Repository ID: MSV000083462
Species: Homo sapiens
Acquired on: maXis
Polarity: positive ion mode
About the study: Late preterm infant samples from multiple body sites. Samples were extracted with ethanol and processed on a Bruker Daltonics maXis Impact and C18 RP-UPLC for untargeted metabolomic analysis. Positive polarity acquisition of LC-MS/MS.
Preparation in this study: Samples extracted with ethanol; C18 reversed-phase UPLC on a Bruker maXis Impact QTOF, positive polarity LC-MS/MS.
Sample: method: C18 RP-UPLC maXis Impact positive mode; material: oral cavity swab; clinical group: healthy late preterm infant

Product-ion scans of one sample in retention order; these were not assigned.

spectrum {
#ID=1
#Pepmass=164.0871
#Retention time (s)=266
Ion m/z | RA
77.043 | 20
95.054 | 32
105.040 | 100
106.044 | 8
}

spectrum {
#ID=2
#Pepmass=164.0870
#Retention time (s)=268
Ion m/z | RA
77.043 | 21
95.054 | 33
105.041 | 100
106.044 | 8
}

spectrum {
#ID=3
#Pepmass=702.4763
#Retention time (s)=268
Ion m/z | RA
116.076 | 5
116.113 | 10
123.087 | 5
127.082 | 5
158.126 | 100
159.129 | 8
233.164 | 4
522.372 | 8
540.382 | 6
558.390 | 11
}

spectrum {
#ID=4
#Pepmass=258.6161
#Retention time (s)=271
Ion m/z | RA
95.054 | 7
105.039 | 100
106.043 | 10
160.999 | 9
163.084 | 33
164.088 | 4
179.011 | 20
197.022 | 37
215.033 | 55
216.036 | 5
}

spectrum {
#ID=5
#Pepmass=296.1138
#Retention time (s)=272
Ion m/z | RA
95.052 | 14
105.039 | 100
121.109 | 7
149.067 | 23
160.999 | 11
163.084 | 78
179.009 | 15
197.023 | 32
215.033 | 85
216.035 | 9
}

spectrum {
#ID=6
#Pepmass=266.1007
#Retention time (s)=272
Ion m/z | RA
95.054 | 9
105.039 | 100
148.995 | 13
150.991 | 71
163.083 | 16
169.003 | 34
191.026 | 10
209.036 | 36
212.996 | 17
253.028 | 32
}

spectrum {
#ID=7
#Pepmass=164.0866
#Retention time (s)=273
Ion m/z | RA
77.043 | 23
95.054 | 32
105.040 | 100
106.044 | 7
}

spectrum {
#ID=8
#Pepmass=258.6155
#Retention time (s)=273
Ion m/z | RA
95.054 | 5
105.039 | 100
106.042 | 9
160.999 | 10
163.084 | 33
164.087 | 4
179.010 | 24
197.022 | 43
215.033 | 65
216.036 | 6
}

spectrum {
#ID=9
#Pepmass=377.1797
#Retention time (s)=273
Ion m/z | RA
105.039 | 30
160.999 | 5
179.011 | 11
191.069 | 6
197.022 | 22
209.080 | 8
215.033 | 37
258.114 | 100
295.099 | 17
313.111 | 24
}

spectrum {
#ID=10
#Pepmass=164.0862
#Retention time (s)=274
Ion m/z | RA
77.043 | 21
95.054 | 34
105.040 | 100
106.044 | 7
}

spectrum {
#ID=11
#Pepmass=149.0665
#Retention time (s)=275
Ion m/z | RA
77.043 | 18
95.054 | 32
105.041 | 100
106.044 | 12
149.066 | 15
}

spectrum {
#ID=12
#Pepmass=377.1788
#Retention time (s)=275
Ion m/z | RA
105.038 | 31
179.010 | 21
191.068 | 13
197.022 | 39
197.092 | 13
209.078 | 17
215.032 | 71
258.113 | 100
295.099 | 30
313.110 | 27
}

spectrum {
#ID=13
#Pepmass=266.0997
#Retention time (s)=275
Ion m/z | RA
105.039 | 65
132.979 | 10
148.996 | 24
150.990 | 100
169.002 | 49
197.021 | 13
209.035 | 29
212.994 | 29
215.033 | 18
253.027 | 32
}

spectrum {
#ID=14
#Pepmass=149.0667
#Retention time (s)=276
Ion m/z | RA
77.043 | 18
95.054 | 34
105.040 | 100
106.043 | 8
149.066 | 11
}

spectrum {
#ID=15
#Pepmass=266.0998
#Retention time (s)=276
Ion m/z | RA
105.039 | 46
148.996 | 12
150.991 | 100
151.995 | 11
169.003 | 51
191.025 | 11
209.036 | 32
212.994 | 31
231.005 | 8
253.029 | 37
}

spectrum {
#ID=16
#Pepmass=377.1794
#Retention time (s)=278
Ion m/z | RA
105.038 | 25
179.010 | 23
197.021 | 44
197.093 | 23
206.098 | 13
209.078 | 12
215.033 | 69
258.114 | 100
295.099 | 54
313.111 | 29
}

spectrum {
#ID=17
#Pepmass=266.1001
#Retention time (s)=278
Ion m/z | RA
105.039 | 48
148.997 | 13
150.991 | 100
151.994 | 8
163.082 | 9
169.003 | 49
209.036 | 20
212.995 | 33
231.005 | 8
253.027 | 24
}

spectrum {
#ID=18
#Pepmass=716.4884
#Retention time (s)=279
Ion m/z | RA
83.053 | 9
116.076 | 6
116.112 | 13
123.086 | 6
127.081 | 6
158.125 | 100
159.128 | 9
522.365 | 8
540.376 | 8
558.387 | 11
}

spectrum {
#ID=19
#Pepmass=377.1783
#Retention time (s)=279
Ion m/z | RA
105.038 | 36
179.009 | 31
191.067 | 15
197.021 | 64
197.093 | 25
209.078 | 15
215.032 | 95
258.113 | 100
295.097 | 56
313.108 | 37
}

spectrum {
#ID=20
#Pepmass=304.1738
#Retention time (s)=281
Ion m/z | RA
105.039 | 49
179.009 | 30
191.068 | 37
197.020 | 63
215.031 | 100
229.084 | 36
231.101 | 27
247.096 | 84
269.117 | 34
287.130 | 80
}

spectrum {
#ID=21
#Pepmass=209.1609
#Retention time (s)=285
Ion m/z | RA
77.042 | 6
95.052 | 14
105.038 | 100
149.065 | 38
}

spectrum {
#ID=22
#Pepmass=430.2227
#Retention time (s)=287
Ion m/z | RA
89.064 | 5
105.038 | 15
113.064 | 4
149.065 | 100
150.069 | 9
159.072 | 5
175.117 | 12
193.092 | 4
235.141 | 25
247.124 | 7
}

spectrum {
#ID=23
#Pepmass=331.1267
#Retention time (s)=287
Ion m/z | RA
105.037 | 33
106.041 | 5
149.065 | 100
150.069 | 9
215.031 | 5
331.127 | 14
}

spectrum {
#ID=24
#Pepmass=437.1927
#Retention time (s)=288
Ion m/z | RA
175.118 | 11
235.142 | 16
317.145 | 5
377.169 | 17
435.177 | 100
435.282 | 8
437.188 | 11
}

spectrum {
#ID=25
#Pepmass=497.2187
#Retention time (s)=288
Ion m/z | RA
259.103 | 100
260.107 | 15
261.119 | 54
262.122 | 7
437.195 | 6
497.217 | 7
}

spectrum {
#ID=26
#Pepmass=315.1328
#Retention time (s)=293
Ion m/z | RA
105.037 | 40
149.065 | 100
150.068 | 10
209.066 | 14
}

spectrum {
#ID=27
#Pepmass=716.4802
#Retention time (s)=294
Ion m/z | RA
83.052 | 14
115.079 | 6
116.075 | 6
116.111 | 7
127.079 | 5
158.123 | 100
159.126 | 9
558.381 | 24
559.385 | 8
}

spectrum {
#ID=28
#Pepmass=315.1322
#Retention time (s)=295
Ion m/z | RA
105.037 | 38
149.064 | 100
150.068 | 11
}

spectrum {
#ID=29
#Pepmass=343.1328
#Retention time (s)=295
Ion m/z | RA
105.037 | 36
123.083 | 16
154.070 | 13
155.076 | 13
156.086 | 100
157.092 | 32
163.080 | 33
204.050 | 22
277.151 | 12
343.133 | 40
}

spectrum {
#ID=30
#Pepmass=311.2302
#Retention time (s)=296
Ion m/z | RA
93.073 | 7
95.052 | 10
105.037 | 53
125.099 | 9
145.106 | 8
149.064 | 100
151.115 | 7
197.021 | 7
215.028 | 9
293.221 | 10
}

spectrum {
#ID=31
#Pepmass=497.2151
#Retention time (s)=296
Ion m/z | RA
133.106 | 4
175.116 | 9
259.102 | 4
261.117 | 100
262.120 | 9
317.143 | 6
377.169 | 14
437.192 | 18
438.194 | 6
497.214 | 22
}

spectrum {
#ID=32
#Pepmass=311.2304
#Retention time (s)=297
Ion m/z | RA
93.073 | 8
95.088 | 7
105.037 | 50
109.105 | 9
133.106 | 9
139.115 | 7
149.064 | 100
151.116 | 8
235.092 | 14
293.220 | 10
}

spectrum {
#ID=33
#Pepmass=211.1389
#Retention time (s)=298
Ion m/z | RA
77.041 | 6
95.052 | 11
105.037 | 100
106.040 | 5
149.064 | 53
}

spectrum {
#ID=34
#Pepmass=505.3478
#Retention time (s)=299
Ion m/z | RA
149.064 | 5
215.027 | 4
227.135 | 4
233.085 | 14
261.117 | 8
265.148 | 7
267.164 | 7
285.110 | 3
503.309 | 11
505.349 | 100
}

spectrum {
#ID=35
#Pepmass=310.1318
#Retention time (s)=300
Ion m/z | RA
71.016 | 9
100.025 | 8
116.020 | 31
118.035 | 18
166.961 | 100
168.958 | 5
184.972 | 8
}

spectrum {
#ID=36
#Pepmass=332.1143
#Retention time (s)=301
Ion m/z | RA
105.036 | 28
140.018 | 26
149.064 | 100
150.068 | 10
177.033 | 16
332.115 | 6
}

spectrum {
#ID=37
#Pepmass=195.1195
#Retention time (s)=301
Ion m/z | RA
81.071 | 6
82.991 | 100
91.058 | 9
93.075 | 6
101.002 | 6
105.038 | 10
107.052 | 15
123.046 | 14
135.048 | 27
}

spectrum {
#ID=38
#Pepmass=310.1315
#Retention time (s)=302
Ion m/z | RA
71.016 | 14
100.024 | 11
116.020 | 31
118.035 | 21
166.960 | 100
184.972 | 8
}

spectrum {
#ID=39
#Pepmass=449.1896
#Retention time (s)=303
Ion m/z | RA
105.037 | 2
125.100 | 2
149.063 | 2
233.085 | 2
241.149 | 2
333.104 | 24
334.105 | 5
447.247 | 4
447.282 | 3
449.190 | 100
}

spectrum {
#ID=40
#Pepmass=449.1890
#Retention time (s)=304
Ion m/z | RA
105.036 | 2
149.065 | 2
163.082 | 1
233.086 | 2
241.151 | 2
333.102 | 26
334.107 | 6
447.245 | 2
447.280 | 4
449.190 | 100
}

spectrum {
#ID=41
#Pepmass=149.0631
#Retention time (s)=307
Ion m/z | RA
77.041 | 18
95.052 | 32
105.037 | 100
106.041 | 11
149.063 | 14
}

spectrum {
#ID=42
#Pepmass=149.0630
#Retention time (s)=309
Ion m/z | RA
77.041 | 19
95.051 | 32
105.037 | 100
106.039 | 6
149.063 | 15
}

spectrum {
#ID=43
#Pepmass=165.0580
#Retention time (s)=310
Ion m/z | RA
77.041 | 34
84.961 | 7
95.051 | 42
105.036 | 98
106.041 | 13
111.046 | 11
121.032 | 100
122.034 | 9
137.017 | 6
165.056 | 10
}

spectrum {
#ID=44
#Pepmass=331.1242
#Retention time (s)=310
Ion m/z | RA
105.036 | 33
113.062 | 6
121.031 | 48
149.063 | 100
150.067 | 12
165.058 | 52
166.062 | 5
}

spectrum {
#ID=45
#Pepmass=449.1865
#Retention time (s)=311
Ion m/z | RA
105.036 | 12
149.028 | 7
149.063 | 32
163.080 | 5
191.110 | 4
229.073 | 27
327.147 | 17
447.247 | 9
447.279 | 15
449.188 | 100
}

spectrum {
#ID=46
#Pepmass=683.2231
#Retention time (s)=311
Ion m/z | RA
337.112 | 76
338.115 | 44
339.115 | 13
353.105 | 56
365.142 | 100
366.145 | 99
367.149 | 19
371.201 | 13
387.212 | 55
389.224 | 14
}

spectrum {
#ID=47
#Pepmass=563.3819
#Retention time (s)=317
Ion m/z | RA
227.130 | 2
261.106 | 2
337.108 | 2
351.187 | 1
353.105 | 1
415.235 | 1
447.279 | 3
560.336 | 1
561.345 | 7
563.384 | 100
}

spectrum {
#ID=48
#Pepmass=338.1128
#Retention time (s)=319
Ion m/z | RA
105.038 | 59
123.081 | 32
147.117 | 23
149.064 | 43
197.017 | 35
215.024 | 74
267.060 | 25
336.189 | 25
336.223 | 53
338.113 | 100
}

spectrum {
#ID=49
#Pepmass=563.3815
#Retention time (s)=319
Ion m/z | RA
245.140 | 2
261.116 | 4
323.190 | 3
337.111 | 3
351.178 | 1
447.277 | 3
448.284 | 1
505.321 | 2
561.348 | 13
563.382 | 100
}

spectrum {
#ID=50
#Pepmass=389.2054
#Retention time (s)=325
Ion m/z | RA
140.007 | 100
154.004 | 88
163.009 | 69
182.036 | 43
219.057 | 61
237.067 | 67
265.062 | 49
307.000 | 54
321.126 | 57
363.064 | 35
}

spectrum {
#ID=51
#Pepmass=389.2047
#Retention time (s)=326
Ion m/z | RA
140.006 | 100
149.013 | 37
154.004 | 66
163.010 | 64
210.068 | 32
219.056 | 74
237.066 | 78
265.061 | 79
306.999 | 41
321.125 | 68
}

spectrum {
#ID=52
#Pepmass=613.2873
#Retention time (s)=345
Ion m/z | RA
189.113 | 23
227.126 | 45
245.072 | 19
337.104 | 29
365.134 | 33
425.184 | 100
426.188 | 33
453.181 | 26
611.318 | 20
613.282 | 68
}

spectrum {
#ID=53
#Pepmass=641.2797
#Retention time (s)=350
Ion m/z | RA
227.126 | 55
245.070 | 9
263.079 | 28
301.093 | 8
337.103 | 13
415.159 | 14
453.177 | 75
454.183 | 18
471.185 | 40
641.280 | 100
}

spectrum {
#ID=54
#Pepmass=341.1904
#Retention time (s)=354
Ion m/z | RA
105.033 | 100
106.036 | 4
163.074 | 90
164.076 | 9
269.135 | 7
285.127 | 10
341.191 | 73
}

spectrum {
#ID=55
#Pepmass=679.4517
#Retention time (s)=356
Ion m/z | RA
335.217 | 4
337.102 | 22
338.105 | 4
363.118 | 6
364.120 | 2
365.132 | 53
366.135 | 12
367.141 | 2
677.441 | 3
679.453 | 100
}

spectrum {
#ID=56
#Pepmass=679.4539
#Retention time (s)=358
Ion m/z | RA
337.101 | 37
338.104 | 6
365.133 | 78
366.136 | 14
367.137 | 3
677.438 | 5
679.453 | 100
}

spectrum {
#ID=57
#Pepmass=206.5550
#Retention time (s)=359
Ion m/z | RA
77.039 | 10
95.047 | 20
105.034 | 100
106.039 | 13
116.998 | 9
150.982 | 22
160.990 | 15
168.989 | 6
178.999 | 38
197.010 | 74
}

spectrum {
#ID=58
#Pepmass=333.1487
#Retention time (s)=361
Ion m/z | RA
105.032 | 29
149.058 | 100
150.061 | 11
}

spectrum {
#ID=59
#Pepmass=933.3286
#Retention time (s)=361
Ion m/z | RA
469.042 | 8
619.217 | 100
620.221 | 36
621.218 | 11
637.228 | 11
638.230 | 4
}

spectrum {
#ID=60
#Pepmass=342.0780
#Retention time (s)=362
Ion m/z | RA
105.032 | 100
106.036 | 6
149.058 | 64
150.982 | 19
163.074 | 10
168.992 | 9
195.008 | 11
212.982 | 16
238.997 | 20
283.022 | 22
}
